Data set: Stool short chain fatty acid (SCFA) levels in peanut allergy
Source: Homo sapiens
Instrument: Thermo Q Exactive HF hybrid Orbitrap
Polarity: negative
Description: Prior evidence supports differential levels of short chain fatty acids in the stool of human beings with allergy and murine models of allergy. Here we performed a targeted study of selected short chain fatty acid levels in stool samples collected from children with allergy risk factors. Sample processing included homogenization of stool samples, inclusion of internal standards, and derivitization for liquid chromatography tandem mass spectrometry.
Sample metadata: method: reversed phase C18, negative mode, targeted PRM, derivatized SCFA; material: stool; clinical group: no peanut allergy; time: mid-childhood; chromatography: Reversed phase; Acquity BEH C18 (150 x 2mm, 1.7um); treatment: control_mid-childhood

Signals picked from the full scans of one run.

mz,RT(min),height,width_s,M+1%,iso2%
250.1452,10.27,7.8e3,30,-,-
477.0388,10.27,8.9e3,18,-,-
267.9092,10.27,8.0e3,24,-,-
163.9407,10.27,7.5e3,2,-,-
330.8998,10.27,7.5e3,2,-,-
282.9540,10.27,6.9e3,3,-,-
275.0128,10.27,6.8e3,6,-,-
329.0436,10.28,7.5e3,8,-,-
187.0184,10.28,7.2e3,11,-,-
215.0136,10.28,5.8e3,2,-,-
315.0742,10.28,9.1e3,2,-,-
251.0151,10.28,8.4e3,5,-,-
162.8385,10.28,6.6e3,4,-,-
174.9146,10.28,6.5e3,3,-,-
334.9984,10.28,1.4e4,49,-,-
174.9972,10.28,8.0e3,3,-,-
209.9189,10.29,7.7e3,8,-,-
151.0393,10.29,7.1e3,11,-,-
298.8879,10.29,6.8e3,2,-,-
271.0380,10.29,6.8e3,3,-,-
286.9766,10.30,1.5e4,15,-,-
369.1211,10.30,8.9e3,1,-,-
232.9448,10.30,6.7e3,3,-,-
170.9869,10.30,9.5e3,15,-,-
185.0274,10.30,7.5e3,5,-,-
259.9342,10.30,7.1e3,8,-,-
239.0147,10.30,7.0e3,1,-,-
327.9745,10.30,6.6e3,3,-,-
235.9901,10.31,1.4e4,7,-,-
212.9972,10.31,1.0e4,6,-,-
258.9165,10.31,7.7e3,9,-,-
219.8455,10.31,6.9e3,6,-,-
374.0145,10.31,6.2e3,2,-,-
154.9275,10.31,6.2e3,2,-,-
356.9799,10.31,7.6e3,9,-,-
266.9903,10.32,9.7e3,46,-,-
253.1449,10.32,8.8e3,3,-,-
322.9778,10.32,8.3e3,6,-,-
234.1583,10.32,6.9e3,6,-,-
285.0372,10.32,6.8e3,2,-,-
184.8894,10.32,6.5e3,4,-,-
224.9957,10.32,6.4e3,3,-,-
274.0207,10.32,6.0e3,3,-,-
333.9388,10.32,7.8e3,10,-,-
409.0311,10.32,6.6e3,3,-,-
287.9061,10.32,6.2e3,3,-,-
392.0054,10.33,7.4e3,6,-,-
242.8749,10.33,7.2e3,12,-,-
248.0803,10.33,7.1e3,5,-,-
312.9901,10.33,6.9e3,3,-,-
187.9415,10.33,7.9e3,18,-,-
385.0144,10.33,7.2e3,3,-,-
174.9145,10.33,6.7e3,1,-,-
215.1289,10.33,6.5e3,2,-,-
161.9130,10.33,6.3e3,4,-,-
234.9838,10.34,1.0e4,50,-,-
174.9974,10.34,9.4e3,3,-,-
475.0230,10.34,6.6e3,4,-,-
261.9193,10.34,6.4e3,2,-,-
208.9842,10.34,6.4e3,2,-,-
398.9905,10.34,7.4e3,12,-,-
160.8414,10.34,6.7e3,2,-,-
372.9949,10.34,6.6e3,7,-,-
248.9999,10.34,9.6e3,6,-,-
429.0175,10.34,7.1e3,3,-,-
169.0077,10.34,6.6e3,4,-,-
468.9939,10.34,5.3e3,2,-,-
322.9943,10.35,8.7e3,16,-,-
251.0316,10.35,8.5e3,42,-,-
335.0542,10.35,7.4e3,14,-,-
204.9892,10.35,6.3e3,3,-,-
235.9904,10.35,1.4e4,3,-,-
304.9873,10.35,7.3e3,9,-,-
250.1453,10.35,7.0e3,6,-,-
242.1764,10.35,7.0e3,7,-,-
224.9215,10.35,6.8e3,2,-,-
173.1179,10.36,1.6e4,5,-,-
164.9283,10.36,1.2e4,11,-,-
429.0012,10.36,7.7e3,13,-,-
409.0512,10.36,6.4e3,4,-,-
375.8787,10.36,6.3e3,2,-,-
365.0449,10.36,1.0e4,38,-,-
212.9973,10.36,8.1e3,8,-,-
327.9744,10.36,6.1e3,2,-,-
405.0012,10.36,5.7e3,2,-,-
379.0808,10.37,9.0e3,2,-,-
235.0202,10.37,8.5e3,14,-,-
229.1447,10.37,7.4e3,4,-,-
415.0420,10.37,7.1e3,8,-,-
191.0196,10.37,6.5e3,2,-,-
318.8756,10.37,6.0e3,3,-,-
305.0076,10.37,2.4e4,16,-,-
282.9542,10.37,6.4e3,2,-,-
329.0233,10.37,6.4e3,7,-,-
254.8925,10.37,5.6e3,2,-,-
250.0473,10.38,8.2e3,2,-,-
243.9472,10.38,6.2e3,1,-,-
199.1338,10.38,2.2e4,10,-,-
379.0044,10.38,7.7e3,7,-,-
224.9958,10.38,7.1e3,3,-,-
306.9869,10.38,9.0e3,8,-,-
393.0203,10.38,8.7e3,8,-,-
304.9155,10.38,8.2e3,6,-,-
174.9982,10.38,8.1e3,1,-,-
174.9146,10.38,6.7e3,2,-,-
203.8443,10.39,6.6e3,3,-,-
247.9241,10.39,5.8e3,3,-,-
154.9181,10.39,5.8e3,1,-,-
248.9996,10.39,5.6e3,2,-,-
283.0579,10.39,1.1e4,74,-,-
229.8744,10.39,7.6e3,14,-,-
232.9448,10.39,7.5e3,7,-,-
150.9462,10.39,6.8e3,1,-,-
313.0326,10.39,6.3e3,4,-,-
235.0979,10.40,1.6e4,4,-,-
239.0147,10.40,7.6e3,4,-,-
251.0151,10.40,6.2e3,2,-,-
311.0137,10.40,2.3e4,24,-,-
275.0127,10.40,8.4e3,11,-,-
188.8873,10.40,8.3e3,25,-,-
420.1689,10.40,8.0e3,1,-,-
311.8341,10.40,7.7e3,5,-,-
330.8999,10.41,7.1e3,2,-,-
459.0482,10.41,6.8e3,2,-,-
356.8315,10.41,6.7e3,1,-,-
219.0086,10.41,6.1e3,3,-,-
235.9908,10.41,1.4e4,3,-,-
207.0049,10.41,7.8e3,8,-,-
433.0323,10.41,6.1e3,2,-,-
200.9193,10.41,5.6e3,3,-,-
338.9887,10.42,8.8e3,7,-,-
262.8516,10.42,8.6e3,61,-,-
415.0018,10.42,8.2e3,10,-,-
367.0604,10.42,7.6e3,3,-,-
154.9955,10.42,7.1e3,5,-,-
234.1583,10.42,6.3e3,6,-,-
388.9864,10.42,9.3e3,25,-,-
248.0803,10.42,6.9e3,4,-,-
162.8385,10.42,6.7e3,3,-,-
424.0117,10.42,6.2e3,4,-,-
184.9181,10.42,6.2e3,2,-,-
154.9276,10.42,6.1e3,3,-,-
261.0162,10.42,6.1e3,2,-,-
279.0267,10.42,6.0e3,4,-,-
285.0373,10.43,7.8e3,5,-,-
298.8879,10.43,6.5e3,6,-,-
224.9214,10.43,6.0e3,1,-,-
334.1213,10.44,2.3e4,3,-,-
185.0274,10.44,7.9e3,7,-,-
174.9146,10.44,6.5e3,2,-,-
314.8746,10.44,6.0e3,3,-,-
257.0257,10.44,7.6e3,17,-,-
203.8442,10.44,6.8e3,3,-,-
184.8894,10.44,6.6e3,3,-,-
273.9189,10.44,6.1e3,2,-,-
434.9917,10.45,8.3e3,8,-,-
230.9091,10.45,7.3e3,10,-,-
366.9841,10.45,6.7e3,6,-,-
242.1763,10.45,6.4e3,1,-,-
447.1281,10.45,9.0e3,2,-,-
497.0252,10.45,7.2e3,4,-,-
215.1289,10.45,6.9e3,6,-,-
271.0379,10.45,6.7e3,6,-,-
359.0344,10.45,5.4e3,3,-,-
237.9249,10.46,8.6e3,4,-,-
254.9900,10.46,7.1e3,8,-,-
285.0371,10.46,6.6e3,2,-,-
312.9733,10.46,6.5e3,3,-,-
212.9972,10.46,8.6e3,9,-,-
150.9461,10.46,7.0e3,4,-,-
425.0263,10.46,6.7e3,2,-,-
187.9415,10.46,6.6e3,5,-,-
211.0186,10.47,8.7e3,9,-,-
385.0146,10.47,8.0e3,3,-,-
477.0388,10.47,7.9e3,7,-,-
364.8785,10.47,5.9e3,5,-,-
327.1919,10.47,1.0e4,20,-,-
248.9997,10.47,8.9e3,3,-,-
299.0170,10.47,6.4e3,3,-,-
245.0016,10.48,9.7e3,21,-,-
250.1452,10.48,6.9e3,4,-,-
377.0449,10.48,8.1e3,11,-,-
306.9991,10.48,7.6e3,9,-,-
466.9982,10.48,7.5e3,22,-,-
247.0203,10.48,7.1e3,5,-,-
342.9840,10.48,6.7e3,3,-,-
174.9145,10.48,6.1e3,1,-,-
191.0194,10.48,5.6e3,3,-,-
361.0141,10.49,7.7e3,10,-,-
187.0184,10.49,6.5e3,7,-,-
173.0226,10.49,1.1e4,80,-,-
362.9704,10.49,7.3e3,4,-,-
485.0254,10.49,7.2e3,4,-,-
311.8340,10.49,6.9e3,4,-,-
169.0076,10.49,5.6e3,4,-,-
251.0151,10.50,9.2e3,8,-,-
333.9387,10.50,7.1e3,1,-,-
360.9938,10.50,6.5e3,2,-,-
208.0726,10.50,6.0e3,2,-,-
273.9187,10.50,5.7e3,2,-,-
291.0277,10.50,7.9e3,2,-,-
232.9448,10.50,7.5e3,3,-,-
243.9471,10.50,6.0e3,2,-,-
327.0085,10.51,8.8e3,13,-,-
289.1062,10.51,8.7e3,3,-,-
230.9090,10.51,6.7e3,2,-,-
221.1184,10.51,7.9e3,2,-,-
271.0379,10.51,6.0e3,1,-,-
245.0049,10.52,8.3e3,3,-,-
309.0180,10.52,9.0e3,8,-,-
219.8454,10.52,7.6e3,10,-,-
299.0170,10.52,7.4e3,7,-,-
345.0385,10.52,7.2e3,4,-,-
467.0342,10.52,6.7e3,4,-,-
329.0232,10.52,6.1e3,6,-,-
338.9889,10.53,9.5e3,10,-,-
152.9962,10.53,8.4e3,14,-,-
174.9977,10.53,8.2e3,5,-,-
242.9898,10.53,7.9e3,2,-,-
171.0657,10.53,7.7e3,6,-,-
187.9415,10.53,7.6e3,1,-,-
174.9145,10.53,6.9e3,2,-,-
150.9461,10.53,6.9e3,2,-,-
393.0000,10.53,6.8e3,12,-,-
203.0135,10.53,6.7e3,5,-,-
209.9188,10.53,6.6e3,6,-,-
317.0032,10.53,8.6e3,28,-,-
398.9905,10.53,7.4e3,11,-,-
409.0311,10.53,6.8e3,9,-,-
166.0140,10.53,8.8e3,15,-,-
239.0147,10.53,8.4e3,10,-,-
221.9029,10.53,8.0e3,17,-,-
330.8997,10.53,7.0e3,4,-,-
477.0186,10.53,6.2e3,2,-,-
347.0578,10.54,2.2e4,2,-,-
170.9869,10.54,1.0e4,26,-,-
267.0102,10.54,9.2e3,22,-,-
302.8996,10.54,7.0e3,4,-,-
187.0184,10.54,6.5e3,2,-,-
442.9407,10.54,9.5e3,2,-,-
399.0271,10.54,8.4e3,15,-,-
237.9249,10.55,7.1e3,5,-,-
315.0644,10.55,6.2e3,6,-,-
459.0482,10.55,6.2e3,2,-,-
220.9843,10.55,1.5e4,8,-,-
236.9992,10.55,7.2e3,4,-,-
224.9214,10.55,6.9e3,4,-,-
426.9834,10.55,6.0e3,3,-,-
258.9163,10.56,8.0e3,8,-,-
301.0280,10.56,6.1e3,3,-,-
235.9907,10.56,1.3e4,3,-,-
254.8924,10.56,6.3e3,3,-,-
291.0276,10.56,6.1e3,1,-,-
383.0518,10.56,1.0e4,43,-,-
195.0047,10.56,9.5e3,8,-,-
281.0423,10.56,6.7e3,1,-,-
312.9928,10.56,6.6e3,4,-,-
392.0054,10.56,6.3e3,3,-,-
211.0187,10.56,5.8e3,2,-,-
405.0012,10.57,8.5e3,7,-,-
248.9999,10.57,8.3e3,4,-,-
254.9899,10.57,7.7e3,5,-,-
242.8750,10.57,7.6e3,2,-,-
273.9189,10.57,6.7e3,4,-,-
248.9796,10.57,6.5e3,3,-,-
421.0320,10.57,6.2e3,3,-,-
306.9824,10.57,7.5e3,4,-,-
212.9980,10.57,7.2e3,4,-,-
417.0377,10.57,7.2e3,10,-,-
372.1763,10.57,7.2e3,3,-,-
250.1201,10.58,2.4e4,3,-,-
164.9283,10.58,8.9e3,4,-,-
232.9448,10.58,6.9e3,2,-,-
397.0510,10.58,6.5e3,5,-,-
184.9181,10.58,6.4e3,1,-,-
262.9957,10.58,1.2e4,27,-,-
176.9516,10.58,5.8e3,1,-,-
187.9415,10.58,5.7e3,2,-,-
305.1189,10.59,2.1e4,3,-,-
270.0890,10.59,1.8e4,3,-,-
388.9864,10.59,8.6e3,11,-,-
161.9129,10.59,6.2e3,3,-,-
356.9798,10.59,8.7e3,4,-,-
398.9904,10.59,7.5e3,7,-,-
311.8340,10.59,7.0e3,2,-,-
361.0121,10.59,6.6e3,4,-,-
258.9814,10.60,9.8e3,4,-,-
250.1452,10.60,6.8e3,3,-,-
322.9981,10.60,6.4e3,2,-,-
409.0512,10.60,6.4e3,7,-,-
331.0591,10.60,6.3e3,2,-,-
235.9909,10.60,1.3e4,2,-,-
190.9485,10.60,1.0e4,3,-,-
429.0174,10.60,8.4e3,15,-,-
285.0372,10.60,7.2e3,6,-,-
166.9262,10.61,8.6e3,3,-,-
331.0389,10.61,7.2e3,3,-,-
242.9897,10.61,6.7e3,4,-,-
187.0184,10.61,6.5e3,3,-,-
447.0081,10.61,6.4e3,3,-,-
236.9991,10.61,5.6e3,1,-,-
342.9841,10.61,1.0e4,16,-,-
434.9917,10.61,8.2e3,5,-,-
185.0274,10.61,7.4e3,9,-,-
426.9831,10.61,7.4e3,2,-,-
151.0393,10.61,6.9e3,15,-,-
457.0325,10.61,6.3e3,3,-,-
299.0122,10.61,6.2e3,2,-,-
174.9979,10.62,8.7e3,5,-,-
333.9388,10.62,8.0e3,9,-,-
245.0050,10.62,7.8e3,3,-,-
212.9966,10.62,6.4e3,8,-,-
316.0576,10.62,6.2e3,1,-,-
203.8442,10.62,7.9e3,2,-,-
228.1323,10.62,6.1e3,3,-,-
159.9812,10.62,8.5e3,20,-,-
216.9929,10.62,8.3e3,9,-,-
315.0643,10.63,8.0e3,9,-,-
239.0147,10.63,7.1e3,8,-,-
251.0316,10.63,6.7e3,3,-,-
261.0163,10.63,6.6e3,4,-,-
257.0256,10.63,6.5e3,6,-,-
322.0784,10.64,1.4e4,4,-,-
327.1920,10.64,8.1e3,11,-,-
377.0449,10.64,7.4e3,2,-,-
457.2454,10.64,7.4e3,2,-,-
477.0187,10.64,6.3e3,2,-,-
235.9905,10.64,1.2e4,3,-,-
330.1102,10.64,1.1e4,3,-,-
245.0017,10.64,7.0e3,5,-,-
312.9927,10.64,6.9e3,4,-,-
258.9163,10.65,7.2e3,2,-,-
281.0060,10.65,9.8e3,5,-,-
466.9983,10.65,7.5e3,4,-,-
319.0188,10.66,8.0e3,2,-,-
174.9982,10.66,7.3e3,1,-,-
171.0657,10.66,7.3e3,3,-,-
335.0542,10.66,7.2e3,7,-,-
334.9940,10.66,6.4e3,2,-,-
322.9943,10.66,8.7e3,8,-,-
247.0201,10.66,8.2e3,2,-,-
285.0012,10.66,8.6e3,9,-,-
405.0013,10.66,8.2e3,10,-,-
160.8921,10.66,8.1e3,9,-,-
425.0264,10.66,7.6e3,14,-,-
164.9283,10.66,7.1e3,2,-,-
324.9893,10.67,7.5e3,3,-,-
409.0513,10.67,6.9e3,3,-,-
377.2737,10.67,6.2e3,3,-,-
217.8539,10.67,7.7e3,4,-,-
420.8420,10.68,8.4e3,3,-,-
319.0805,10.68,7.9e3,3,-,-
330.8998,10.68,7.4e3,8,-,-
311.8340,10.68,7.2e3,1,-,-
313.0325,10.68,7.2e3,3,-,-
429.0012,10.68,7.0e3,7,-,-
237.9250,10.68,7.4e3,3,-,-
203.0136,10.68,6.8e3,2,-,-
395.1116,10.69,1.1e4,2,-,-
475.0230,10.69,7.4e3,13,-,-
329.0231,10.69,7.2e3,4,-,-
273.9189,10.69,6.6e3,2,-,-
229.0095,10.69,2.3e4,10,-,-
152.0220,10.69,1.6e4,3,-,-
255.1515,10.69,1.5e4,3,-,-
235.9906,10.69,1.3e4,3,-,-
397.1697,10.69,9.6e3,2,-,-
393.0202,10.69,9.5e3,19,-,-
221.9028,10.69,8.0e3,3,-,-
150.9461,10.69,7.0e3,5,-,-
302.8996,10.69,7.0e3,3,-,-
230.9091,10.69,6.7e3,5,-,-
237.0156,10.70,1.0e4,33,-,-
323.0339,10.70,7.8e3,2,-,-
258.9163,10.70,7.6e3,4,-,-
285.0372,10.70,6.8e3,3,-,-
383.0517,10.70,1.1e4,11,-,-
397.0909,10.70,9.8e3,2,-,-
216.9929,10.70,7.9e3,3,-,-
327.0281,10.70,6.6e3,2,-,-
377.0450,10.70,6.0e3,2,-,-
187.8884,10.70,7.8e3,8,-,-
250.1452,10.70,7.3e3,12,-,-
367.0604,10.70,7.0e3,1,-,-
393.0000,10.70,6.4e3,2,-,-
299.0123,10.71,9.9e3,6,-,-
337.2062,10.71,9.0e3,6,-,-
265.8903,10.71,8.6e3,17,-,-
286.9766,10.71,7.0e3,1,-,-
164.9282,10.71,6.8e3,1,-,-
174.9145,10.71,6.0e3,1,-,-
331.0591,10.71,5.6e3,2,-,-
424.0117,10.71,8.3e3,3,-,-
174.9974,10.71,6.1e3,2,-,-
229.1447,10.72,1.9e4,4,-,-
409.0311,10.72,7.6e3,3,-,-
338.9893,10.72,6.6e3,3,-,-
422.1843,10.72,1.5e4,2,-,-
313.1161,10.73,1.1e4,2,-,-
429.0171,10.73,7.7e3,5,-,-
